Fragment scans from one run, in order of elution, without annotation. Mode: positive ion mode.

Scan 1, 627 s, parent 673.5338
Masse 75.0266, Int. 100; Masse 93.0369, Int. 25; Masse 117.0730, Int. 38; Masse 286.2190, Int. 13; Masse 304.2296, Int. 21; Masse 328.2648, Int. 13; Masse 360.2367, Int. 2

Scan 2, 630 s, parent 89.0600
Masse 65.0407, Int. 5; Masse 72.0449, Int. 100; Masse 72.0812, Int. 11; Masse 72.9207, Int. 5

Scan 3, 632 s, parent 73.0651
Masse 55.3097, Int. 21; Masse 56.0501, Int. 29; Masse 63.3043, Int. 18; Masse 73.0653, Int. 100

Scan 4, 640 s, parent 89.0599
Masse 61.0290, Int. 7; Masse 72.0448, Int. 100; Masse 72.0812, Int. 15

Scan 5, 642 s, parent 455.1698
Masse 87.0443, Int. 15; Masse 148.8147, Int. 4; Masse 196.9185, Int. 4; Masse 215.2493, Int. 4; Masse 276.7365, Int. 4; Masse 277.2796, Int. 4; Masse 318.0861, Int. 73; Masse 319.0884, Int. 14; Masse 336.0958, Int. 100; Masse 337.1013, Int. 17

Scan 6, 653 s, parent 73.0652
Masse 59.3292, Int. 17; Masse 62.2823, Int. 18; Masse 73.0653, Int. 100

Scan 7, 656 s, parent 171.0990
Masse 55.0548, Int. 36; Masse 67.0547, Int. 72; Masse 100.1123, Int. 100; Masse 102.8495, Int. 43; Masse 109.1013, Int. 92; Masse 113.9379, Int. 58; Masse 155.0714, Int. 44

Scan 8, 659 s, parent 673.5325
Masse 75.0265, Int. 100; Masse 89.0600, Int. 3; Masse 93.0369, Int. 30; Masse 117.0729, Int. 40; Masse 286.2185, Int. 16; Masse 304.2293, Int. 21; Masse 328.2652, Int. 11; Masse 360.2327, Int. 3

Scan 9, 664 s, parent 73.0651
Masse 52.4296, Int. 16; Masse 53.4139, Int. 15; Masse 70.9034, Int. 19; Masse 73.0654, Int. 100

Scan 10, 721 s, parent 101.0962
Masse 50.6385, Int. 26; Masse 51.9831, Int. 16; Masse 52.4350, Int. 18; Masse 53.1682, Int. 16; Masse 59.0609, Int. 100; Masse 68.7794, Int. 19; Masse 72.9193, Int. 29

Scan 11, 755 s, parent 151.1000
Masse 73.0653, Int. 100; Masse 89.0601, Int. 93; Masse 117.0914, Int. 7; Masse 135.1015, Int. 39

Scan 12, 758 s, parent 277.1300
Masse 84.8838, Int. 4; Masse 90.0215, Int. 3; Masse 105.0188, Int. 3; Masse 115.0389, Int. 12; Masse 129.0182, Int. 17; Masse 133.0490, Int. 5; Masse 148.8072, Int. 4; Masse 157.0490, Int. 100; Masse 237.1445, Int. 3

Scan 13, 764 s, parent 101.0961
Masse 59.0610, Int. 100; Masse 59.1282, Int. 18

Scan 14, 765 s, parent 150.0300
Masse 59.0498, Int. 13; Masse 73.0652, Int. 43; Masse 79.0426, Int. 4; Masse 96.0419, Int. 6; Masse 150.0264, Int. 100

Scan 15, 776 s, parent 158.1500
Masse 66.0609, Int. 5; Masse 91.0716, Int. 5; Masse 102.0917, Int. 13; Masse 113.9342, Int. 8; Masse 122.8632, Int. 6; Masse 158.1536, Int. 100

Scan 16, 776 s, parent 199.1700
Masse 69.0703, Int. 14; Masse 74.0970, Int. 100; Masse 100.0759, Int. 31; Masse 113.9342, Int. 9

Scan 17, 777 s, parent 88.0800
Masse 58.0027, Int. 52; Masse 70.0656, Int. 100

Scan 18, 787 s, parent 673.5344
Masse 62.9657, Int. 5; Masse 63.9622, Int. 6; Masse 75.0266, Int. 100; Masse 89.9146, Int. 5; Masse 93.0369, Int. 32; Masse 117.0730, Int. 36; Masse 304.2308, Int. 29; Masse 463.4962, Int. 9; Masse 549.9344, Int. 7; Masse 573.4018, Int. 8

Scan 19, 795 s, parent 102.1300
Masse 74.0969, Int. 14; Masse 81.8795, Int. 3; Masse 102.1279, Int. 100

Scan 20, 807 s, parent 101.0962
Masse 52.0700, Int. 8; Masse 52.9285, Int. 7; Masse 54.9293, Int. 7; Masse 59.0610, Int. 100; Masse 72.9178, Int. 13; Masse 76.0103, Int. 8

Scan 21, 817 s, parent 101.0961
Masse 58.0657, Int. 7; Masse 59.0610, Int. 100; Masse 60.0448, Int. 5; Masse 74.0969, Int. 13

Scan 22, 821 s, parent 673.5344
Masse 75.0266, Int. 100; Masse 93.0369, Int. 34; Masse 117.0730, Int. 40; Masse 286.2205, Int. 15; Masse 304.2302, Int. 21; Masse 316.3754, Int. 4; Masse 328.2621, Int. 8; Masse 329.6677, Int. 4; Masse 353.0203, Int. 4; Masse 455.7425, Int. 5

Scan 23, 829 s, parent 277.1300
Masse 105.0185, Int. 3; Masse 111.0075, Int. 4; Masse 113.9333, Int. 2; Masse 115.0388, Int. 17; Masse 129.0181, Int. 19; Masse 133.0493, Int. 11; Masse 139.0024, Int. 3; Masse 157.0490, Int. 100; Masse 158.0527, Int. 4; Masse 180.7976, Int. 2

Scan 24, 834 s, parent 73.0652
Masse 54.0951, Int. 17; Masse 60.8497, Int. 14; Masse 65.5265, Int. 17; Masse 68.3063, Int. 16; Masse 68.6979, Int. 15; Masse 70.4614, Int. 17; Masse 73.0653, Int. 100

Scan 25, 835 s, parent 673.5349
Masse 75.0265, Int. 100; Masse 93.0370, Int. 27; Masse 117.0729, Int. 44; Masse 200.9214, Int. 4; Masse 286.2181, Int. 15; Masse 304.2287, Int. 18; Masse 305.2345, Int. 4; Masse 328.2654, Int. 6; Masse 614.6263, Int. 4; Masse 643.8773, Int. 5

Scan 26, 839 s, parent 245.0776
Masse 59.9578, Int. 61; Masse 72.9188, Int. 100; Masse 78.0890, Int. 70; Masse 81.0696, Int. 74; Masse 90.0242, Int. 93; Masse 101.9337, Int. 68; Masse 141.0905, Int. 90; Masse 245.0782, Int. 81

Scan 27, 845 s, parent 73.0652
Masse 52.1828, Int. 15; Masse 55.7436, Int. 14; Masse 63.2524, Int. 16; Masse 64.0243, Int. 17; Masse 73.0653, Int. 100

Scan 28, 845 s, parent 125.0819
Masse 72.9200, Int. 8; Masse 79.0547, Int. 8; Masse 84.0442, Int. 6; Masse 84.0561, Int. 6; Masse 90.0239, Int. 7; Masse 107.0862, Int. 8; Masse 125.0822, Int. 100

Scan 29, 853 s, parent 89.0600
Masse 61.0290, Int. 12; Masse 72.0449, Int. 100; Masse 72.0812, Int. 31; Masse 89.0601, Int. 11

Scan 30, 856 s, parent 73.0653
Masse 53.0028, Int. 10; Masse 56.0500, Int. 17; Masse 68.8922, Int. 8; Masse 73.0653, Int. 100

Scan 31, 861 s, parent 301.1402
Masse 206.8870, Int. 69; Masse 208.8825, Int. 46; Masse 218.8669, Int. 38; Masse 224.8976, Int. 31; Masse 226.8935, Int. 18; Masse 236.8774, Int. 100; Masse 237.9082, Int. 21; Masse 254.8877, Int. 46; Masse 255.8815, Int. 19; Masse 301.1418, Int. 9

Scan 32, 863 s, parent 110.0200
Masse 72.9376, Int. 27; Masse 77.9992, Int. 7; Masse 79.0182, Int. 2; Masse 87.0043, Int. 100; Masse 88.0044, Int. 12; Masse 89.0019, Int. 2; Masse 90.9479, Int. 8; Masse 96.0095, Int. 18; Masse 97.0096, Int. 8

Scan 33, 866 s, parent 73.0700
Masse 50.6379, Int. 85; Masse 55.0549, Int. 95; Masse 65.6405, Int. 100

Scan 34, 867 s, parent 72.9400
Masse 52.4526, Int. 100; Masse 56.0501, Int. 97

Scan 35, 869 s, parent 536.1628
Masse 73.0472, Int. 11; Masse 90.0219, Int. 7; Masse 113.9341, Int. 7; Masse 149.0445, Int. 47; Masse 167.0553, Int. 32; Masse 281.0509, Int. 50; Masse 299.0607, Int. 100; Masse 300.0614, Int. 7; Masse 344.9760, Int. 20; Masse 415.0353, Int. 8

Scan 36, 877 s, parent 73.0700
Masse 55.8019, Int. 85; Masse 56.5197, Int. 79; Masse 60.3633, Int. 62; Masse 70.3680, Int. 100

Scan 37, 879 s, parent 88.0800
Masse 56.9655, Int. 5; Masse 70.0657, Int. 23; Masse 72.0449, Int. 17; Masse 84.9666, Int. 2; Masse 88.0760, Int. 100

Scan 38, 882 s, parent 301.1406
Masse 206.8875, Int. 35; Masse 208.8828, Int. 24; Masse 218.8661, Int. 31; Masse 219.8980, Int. 18; Masse 224.8986, Int. 16; Masse 226.8940, Int. 9; Masse 236.8775, Int. 100; Masse 237.9069, Int. 27; Masse 254.8875, Int. 41; Masse 301.1396, Int. 27

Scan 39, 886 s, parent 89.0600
Masse 61.0289, Int. 11; Masse 63.0671, Int. 5; Masse 72.0449, Int. 100; Masse 72.0812, Int. 12; Masse 89.0603, Int. 5

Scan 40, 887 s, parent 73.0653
Masse 50.3278, Int. 6; Masse 50.6384, Int. 7; Masse 56.6935, Int. 6; Masse 62.4976, Int. 7; Masse 73.0653, Int. 100

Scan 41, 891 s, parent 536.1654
Masse 73.0472, Int. 14; Masse 91.0580, Int. 8; Masse 148.8115, Int. 9; Masse 149.0447, Int. 44; Masse 167.0551, Int. 11; Masse 281.0513, Int. 42; Masse 299.0601, Int. 100; Masse 300.0612, Int. 13; Masse 320.9352, Int. 8; Masse 359.0273, Int. 9

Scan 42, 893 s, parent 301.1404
Masse 113.9351, Int. 7; Masse 206.8877, Int. 27; Masse 208.8827, Int. 32; Masse 218.8672, Int. 26; Masse 224.8966, Int. 12; Masse 226.8933, Int. 8; Masse 236.8772, Int. 100; Masse 237.9074, Int. 9; Masse 254.8885, Int. 39; Masse 301.1409, Int. 25

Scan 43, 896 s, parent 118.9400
Masse 56.9428, Int. 3; Masse 72.9376, Int. 13; Masse 90.9480, Int. 8; Masse 91.0545, Int. 100; Masse 100.1119, Int. 5; Masse 100.9571, Int. 2; Masse 113.9639, Int. 2; Masse 115.9641, Int. 3; Masse 118.9429, Int. 3

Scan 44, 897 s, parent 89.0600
Masse 61.0290, Int. 15; Masse 72.0449, Int. 100; Masse 72.0812, Int. 16; Masse 89.0600, Int. 10

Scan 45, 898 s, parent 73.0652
Masse 55.0549, Int. 17; Masse 58.3504, Int. 17; Masse 63.4881, Int. 14; Masse 68.2331, Int. 13; Masse 71.1427, Int. 14; Masse 73.0652, Int. 100

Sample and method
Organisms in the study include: Bacteria, Fungi
Mass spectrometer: Q Exactive Plus
Setting: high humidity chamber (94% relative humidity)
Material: building material coupon swab
Dataset: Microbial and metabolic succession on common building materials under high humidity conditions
